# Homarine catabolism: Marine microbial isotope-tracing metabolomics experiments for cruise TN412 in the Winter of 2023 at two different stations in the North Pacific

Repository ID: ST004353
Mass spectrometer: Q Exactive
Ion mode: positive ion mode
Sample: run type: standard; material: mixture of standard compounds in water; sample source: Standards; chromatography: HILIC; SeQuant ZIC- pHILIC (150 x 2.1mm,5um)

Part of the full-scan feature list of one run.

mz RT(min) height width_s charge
72.081 0.13 2.3e6 14 1
383.400 0.13 4.1e5 8 1
367.094 0.16 3.6e5 24 -
339.265 0.23 3.5e5 131 -
73.077 0.40 4.6e5 4 -
309.041 0.42 3.6e5 96 -
83.061 0.46 5.8e5 20 -
296.046 0.58 8.7e6 134 -
88.076 0.58 5.4e5 28 -
194.085 0.58 3.8e5 155 -
289.249 0.58 3.2e5 76 -
341.104 0.60 1.2e6 94 -
128.954 0.60 6.2e5 87 -
244.191 0.61 3.6e5 148 -
269.035 0.63 9.5e5 142 -
104.071 0.67 3.7e5 32 -
83.061 0.71 8.1e5 13 -
104.071 0.74 3.9e5 11 -
72.081 0.77 4.3e5 29 -
98.072 0.78 7.1e5 5 -
85.077 0.80 7.1e5 4 -
297.050 0.81 3.7e5 95 -
226.180 0.94 4.6e5 142 -
98.072 0.97 8.8e5 5 -
112.087 0.97 4.1e5 6 -
73.077 0.97 4.1e5 5 -
140.082 0.97 3.0e5 4 -
101.071 0.97 3.0e5 5 -
83.061 0.98 8.0e5 38 -
88.076 1.06 4.2e5 13 -
88.076 1.27 4.2e5 16 -
104.071 1.36 4.7e5 18 -
104.071 1.48 4.8e5 9 -
85.077 1.61 4.0e5 4 -
83.061 1.62 7.5e5 19 -
104.071 1.62 4.5e5 6 -
98.072 1.65 1.3e6 4 1
73.077 1.65 1.0e6 4 -
112.087 1.65 7.9e5 4 -
101.071 1.65 5.6e5 4 -
97.077 1.65 4.0e5 4 -
110.072 1.65 3.4e5 4 -
140.082 1.65 2.9e5 4 -
104.071 1.68 5.0e5 8 -
124.087 1.79 4.3e5 44 -
122.072 1.79 4.0e5 4 -
112.087 1.79 3.9e5 4 -
98.072 1.80 7.5e5 9 -
83.061 1.80 6.1e5 6 -
96.089 1.82 3.6e5 137 -
85.077 1.85 5.7e5 6 -
124.087 1.85 3.4e5 25 -
104.071 1.93 5.1e5 14 -
92.037 1.99 1.0e6 194 -
83.061 2.02 6.8e5 13 -
88.076 2.03 3.6e5 51 1
114.092 2.11 6.1e5 17 1
533.326 2.12 7.0e6 16 1
516.300 2.12 8.4e5 16 1
498.289 2.12 5.8e5 16 1
462.268 2.12 3.4e5 16 1
480.278 2.12 3.1e5 15 1
538.282 2.14 5.3e5 16 1
561.357 2.15 3.4e5 11 1
104.071 2.20 5.8e5 15 -
606.415 2.20 3.5e5 11 -
535.329 2.20 3.2e5 14 -
83.061 2.23 7.4e5 34 -
98.072 2.28 1.0e6 4 -
73.077 2.28 7.2e5 4 -
112.087 2.28 5.8e5 4 -
122.072 2.28 4.8e5 4 -
110.072 2.28 3.9e5 4 -
140.082 2.28 3.9e5 4 -
125.082 2.28 3.9e5 5 -
97.077 2.28 3.4e5 4 -
137.082 2.28 3.2e5 4 -
101.071 2.28 3.1e5 4 -
136.087 2.28 2.8e5 5 -
239.139 2.29 2.3e6 5 1
247.167 2.29 1.6e6 6 1
284.197 2.29 1.5e6 9 1
124.087 2.29 1.0e6 6 1
164.093 2.31 6.1e5 9 1
123.041 2.34 1.1e6 20 -
104.071 2.34 9.9e5 74 1
88.076 2.40 4.0e5 20 -
118.087 2.46 1.0e6 197 -
98.072 2.46 5.1e5 13 -
123.041 2.60 8.6e5 17 -
123.056 2.74 1.3e7 17 1
98.072 2.83 2.4e6 4 -
112.087 2.83 1.7e6 4 -
73.077 2.83 1.4e6 4 -
101.071 2.83 9.0e5 4 -
97.077 2.83 8.5e5 4 -
110.072 2.83 7.3e5 4 -
124.087 2.83 7.0e5 4 1
122.072 2.83 6.4e5 4 -
137.082 2.83 5.8e5 4 -
140.082 2.83 5.7e5 4 -
94.046 2.83 5.3e5 80 -
151.098 2.83 4.3e5 5 -
136.087 2.83 3.8e5 4 -
84.056 2.83 3.5e5 4 -
85.077 2.83 3.0e5 4 -
99.056 2.83 2.9e5 44 -
83.061 2.94 7.0e5 19 -
114.092 3.02 3.6e5 48 -
83.061 3.21 6.7e5 11 -
124.087 3.39 3.2e5 59 -
83.061 3.41 7.4e5 68 -
150.077 3.56 1.1e8 19 1
151.075 3.56 1.9e6 19 1
104.071 3.56 8.0e5 8 -
400.058 3.58 6.8e5 18 1
549.129 3.58 3.4e5 13 -
445.116 3.58 3.0e5 19 -
104.071 3.67 7.8e5 4 -
114.092 3.72 4.0e5 93 -
85.077 3.75 3.6e5 4 -
98.072 3.84 6.7e5 4 -
146.081 3.90 8.7e5 52 1
76.040 3.90 3.2e5 49 -
272.970 4.10 3.3e5 156 -
234.077 4.13 7.9e5 78 1
124.087 4.16 3.4e5 16 -
98.072 4.19 1.0e6 11 1
96.089 4.19 3.9e5 110 -
83.061 4.39 6.3e5 8 -
96.089 4.39 3.8e5 41 -
85.077 4.39 3.0e5 5 -
190.108 4.48 4.3e5 69 1
83.061 4.56 6.3e5 5 -
73.077 4.74 6.1e6 4 -
98.072 4.74 5.0e6 4 1
101.071 4.74 3.2e6 4 -
97.077 4.74 1.8e6 4 -
140.082 4.74 1.1e6 4 -
110.072 4.74 1.1e6 4 -
124.087 4.74 1.0e6 4 1
123.041 4.74 9.4e5 116 -
83.061 4.74 9.2e5 39 -
137.082 4.74 9.1e5 5 -
122.072 4.74 8.8e5 4 -
85.077 4.74 8.2e5 4 -
151.098 4.74 7.2e5 5 -
125.082 4.74 6.3e5 4 -
102.067 4.74 5.8e5 4 -
136.087 4.74 5.8e5 4 -
84.056 4.74 5.6e5 4 -
154.098 4.74 5.2e5 5 -
117.066 4.74 4.7e5 4 -
103.087 4.74 4.5e5 4 -
139.098 4.74 4.3e5 4 -
95.061 4.74 4.2e5 4 -
89.072 4.74 4.0e5 4 -
113.071 4.74 3.9e5 4 -
128.082 4.74 3.6e5 6 -
126.066 4.74 3.4e5 5 -
111.092 4.74 3.3e5 5 -
163.098 4.74 3.2e5 5 -
149.082 4.74 3.2e5 5 -
164.093 4.74 3.2e5 6 -
123.067 4.74 3.0e5 5 -
74.061 4.97 2.8e5 30 -
154.053 5.02 3.6e5 22 -
114.092 5.05 3.7e5 28 -
85.077 5.08 4.5e5 10 -
123.041 5.09 5.5e5 35 1
96.089 5.11 3.6e5 29 -
268.104 5.14 3.9e7 29 1
563.143 5.14 3.7e5 28 -
136.062 5.16 3.9e6 34 -
479.192 5.16 6.5e5 18 1
518.085 5.16 5.0e5 30 1
269.101 5.16 4.3e5 30 -
88.076 5.40 4.2e5 173 -
114.092 5.43 4.1e5 21 -
85.077 5.49 4.2e5 4 -
83.061 5.62 8.1e5 59 -
112.087 5.62 5.3e5 5 -
96.089 5.62 3.8e5 19 -
122.072 5.62 3.7e5 8 -
132.066 5.69 8.9e5 37 -
74.061 5.69 3.1e5 42 -
98.072 5.77 9.2e5 4 1
76.040 5.77 5.2e5 37 -
74.061 5.78 2.9e5 212 -
114.092 5.81 4.1e5 181 -
265.004 5.87 5.8e5 289 -
112.112 5.98 5.5e7 583 1
250.988 5.98 9.4e6 538 1
104.071 5.98 1.4e6 149 -
338.342 5.98 1.2e6 381 1
276.196 5.98 9.1e5 486 1
268.015 5.98 6.1e5 422 -
126.066 5.98 2.9e5 4 -
92.037 6.04 1.0e6 208 -
168.033 6.09 3.5e5 20 -
126.022 6.12 4.9e5 18 -
85.077 6.18 8.8e5 4 -
103.087 6.18 3.3e5 4 -
95.086 6.19 4.9e6 556 -
85.077 6.27 6.3e5 6 -
140.059 6.33 3.3e5 20 -
73.077 6.35 3.6e6 4 -
98.072 6.35 3.4e6 4 -
112.087 6.35 2.5e6 4 -
101.071 6.35 1.3e6 4 -
97.077 6.35 1.3e6 4 -
123.041 6.35 1.2e6 36 -
110.072 6.35 1.0e6 4 -
122.072 6.35 9.6e5 4 -
140.082 6.35 9.1e5 4 -
94.066 6.35 9.0e5 23 -
125.082 6.35 8.8e5 4 -
85.077 6.35 6.3e5 4 -
196.108 6.35 5.9e5 19 1
136.087 6.35 5.2e5 4 -
95.061 6.35 4.8e5 4 -
149.082 6.35 4.0e5 7 -
84.056 6.35 3.8e5 4 -
125.071 6.35 3.7e5 4 -
128.082 6.35 3.2e5 5 -
103.087 6.35 3.1e5 10 -
102.067 6.35 2.9e5 7 -
138.055 6.39 9.2e7 23 1
252.129 6.39 8.7e5 15 -
139.052 6.39 3.7e5 22 -
109.040 6.44 4.8e5 18 -
96.089 6.44 3.7e5 132 -
126.066 6.45 8.0e7 18 1
251.125 6.45 7.6e6 15 -
148.048 6.45 5.6e5 18 -
127.064 6.47 9.0e5 17 -
146.097 6.48 4.5e5 25 1
105.070 6.50 3.6e7 27 1
122.097 6.50 1.9e7 27 1
118.065 6.50 4.0e6 32 1
103.055 6.51 1.9e6 25 -
98.072 6.57 9.2e5 5 -
372.077 6.60 1.2e6 27 1
118.087 6.60 9.6e5 194 -
234.077 6.66 8.6e5 143 -
247.167 6.68 4.9e5 283 1
239.139 6.72 9.9e5 247 1
62.061 6.79 3.5e5 21 -
73.077 6.85 6.0e5 4 -
112.087 6.91 2.7e6 3 -
140.082 6.91 1.2e6 3 -
97.077 6.91 1.2e6 3 -
110.072 6.91 1.1e6 3 -
137.082 6.91 1.0e6 4 -
124.087 6.91 9.4e5 5 1
122.072 6.91 8.3e5 3 -
151.098 6.91 6.5e5 3 -
123.067 6.91 5.6e5 6 -
136.087 6.91 5.3e5 3 -
95.061 6.91 5.0e5 5 -
154.098 6.91 4.7e5 4 -
117.066 6.91 4.5e5 3 -
150.078 6.91 4.4e5 4 -
86.061 6.91 3.9e5 101 -
149.082 6.91 3.8e5 3 -
139.098 6.91 3.7e5 3 -
163.098 6.91 3.6e5 3 -
128.082 6.91 3.5e5 3 -
164.093 6.91 3.4e5 3 -
167.093 6.91 3.3e5 5 -
152.082 6.91 3.2e5 3 -
138.066 6.91 2.9e5 3 -
165.114 6.91 2.9e5 3 -
73.077 6.92 4.9e6 3 -
98.072 6.92 4.6e6 3 -
101.071 6.92 2.2e6 3 -
83.061 6.92 9.4e5 51 -
85.077 6.92 7.3e5 4 -
84.056 6.92 7.0e5 4 -
102.067 6.92 6.1e5 3 -
125.082 6.92 4.4e5 5 -
113.071 6.92 3.9e5 3 -
89.072 6.92 3.8e5 3 -
99.056 6.92 3.7e5 6 -
125.071 6.92 3.4e5 5 -
116.082 6.92 3.1e5 5 -
115.087 6.92 3.0e5 4 -
92.037 6.97 8.7e5 19 -
240.109 7.18 4.5e5 19 1
137.046 7.20 6.0e7 16 1
138.043 7.20 8.9e5 15 1
295.066 7.20 8.1e5 12 1
88.076 7.20 4.8e5 206 -
198.099 7.20 3.1e5 17 -
159.028 7.22 2.5e6 17 1
182.104 7.22 8.4e5 17 1
83.061 7.22 5.4e5 13 -
122.097 7.31 6.0e5 18 -
73.077 7.41 3.6e6 4 -
98.072 7.41 2.9e6 4 1
101.071 7.41 1.8e6 4 -
112.087 7.41 1.6e6 4 -
97.077 7.41 8.2e5 4 -
140.082 7.41 7.3e5 4 -
110.072 7.41 5.6e5 4 -
137.082 7.41 5.6e5 4 -
94.046 7.41 5.0e5 80 -
102.067 7.41 4.9e5 5 -
85.077 7.41 4.6e5 4 -
84.056 7.41 4.5e5 4 -
122.072 7.41 4.5e5 4 -
151.098 7.41 3.8e5 5 -
117.066 7.41 3.3e5 4 -
154.098 7.41 3.1e5 5 -
136.087 7.41 2.9e5 4 -
89.072 7.41 2.9e5 4 -
92.037 7.49 8.6e5 19 -
255.091 7.55 3.4e5 41 -
76.076 7.57 1.8e7 15 1
83.061 7.57 7.1e5 33 -
151.144 7.57 5.8e5 11 1
95.024 7.57 5.0e5 5 -
401.125 7.57 3.2e5 11 1
86.097 7.61 1.4e6 15 1
132.102 7.63 5.1e6 15 1
113.048 7.64 9.5e5 12 -
112.051 7.66 9.0e7 12 1
223.094 7.66 9.5e6 10 1
95.025 7.66 9.3e5 10 -
134.033 7.66 6.2e5 15 -
94.041 7.67 4.6e5 12 -
92.037 7.72 8.3e5 41 -
244.112 7.72 3.3e5 18 1
171.113 7.81 2.1e6 238 -
541.148 7.85 3.6e5 14 1
330.060 7.87 7.1e6 16 1
96.045 7.91 3.9e5 6 -
118.050 7.97 6.6e5 14 -
76.040 7.97 5.6e5 14 -
119.061 8.00 4.5e5 15 -
124.039 8.04 3.3e6 16 1
118.087 8.05 1.2e8 14 1
96.045 8.05 6.4e5 15 -
119.084 8.05 4.4e5 14 -
176.139 8.05 3.3e5 11 -
290.086 8.17 2.2e6 15 1
306.060 8.17 3.4e5 15 1
153.054 8.22 5.9e5 15 -
152.057 8.23 3.2e7 16 1
268.104 8.23 8.8e6 15 1
135.030 8.23 5.8e5 17 -
194.085 8.23 4.9e5 173 -
74.097 8.26 1.1e6 121 -
186.061 8.26 3.3e5 15 -
61.040 8.37 3.3e5 345 -
97.992 8.38 3.4e5 45 -
94.046 8.43 4.3e5 7 -
294.118 8.45 4.5e6 21 1
316.101 8.45 1.1e6 26 1
276.108 8.48 5.7e6 21 1
118.065 8.58 1.3e6 68 -
83.061 8.60 6.5e5 56 -
86.061 8.60 3.2e5 53 -
124.041 8.62 4.1e5 24 -
94.046 8.65 4.1e5 11 -
92.037 8.71 7.4e5 24 -
82.014 8.71 4.1e5 59 -
124.042 8.72 4.2e5 4 -
125.038 8.78 6.3e5 69 -
144.066 8.78 3.9e5 19 -
487.179 8.80 4.7e6 10 1
204.087 8.80 2.5e6 27 1
118.065 8.80 1.2e6 32 -
266.075 8.80 9.1e5 14 1
112.051 8.81 2.1e7 14 1
244.093 8.81 9.6e6 14 1
138.055 8.81 1.8e6 22 1
222.097 8.81 1.4e6 20 1
186.076 8.81 1.1e6 19 1
95.025 8.81 3.7e5 14 -
98.072 8.86 1.3e6 4 1
73.077 8.86 9.6e5 4 -
112.087 8.86 8.2e5 4 -
110.072 8.86 5.9e5 4 -
137.082 8.86 5.4e5 4 -
122.072 8.86 5.3e5 5 -
83.061 8.86 5.2e5 6 -
101.071 8.86 5.1e5 4 -
140.082 8.86 4.7e5 4 -
97.077 8.86 4.2e5 4 -
84.056 8.86 3.5e5 5 -
126.066 8.86 3.5e5 4 -
123.067 8.86 3.5e5 5 -
136.087 8.86 3.0e5 4 -
179.093 8.86 3.0e5 5 -
395.142 8.95 4.4e5 9 1
174.039 9.01 1.6e6 13 1
125.038 9.01 6.6e5 7 -
98.072 9.03 9.5e5 4 -
112.087 9.03 5.9e5 4 -
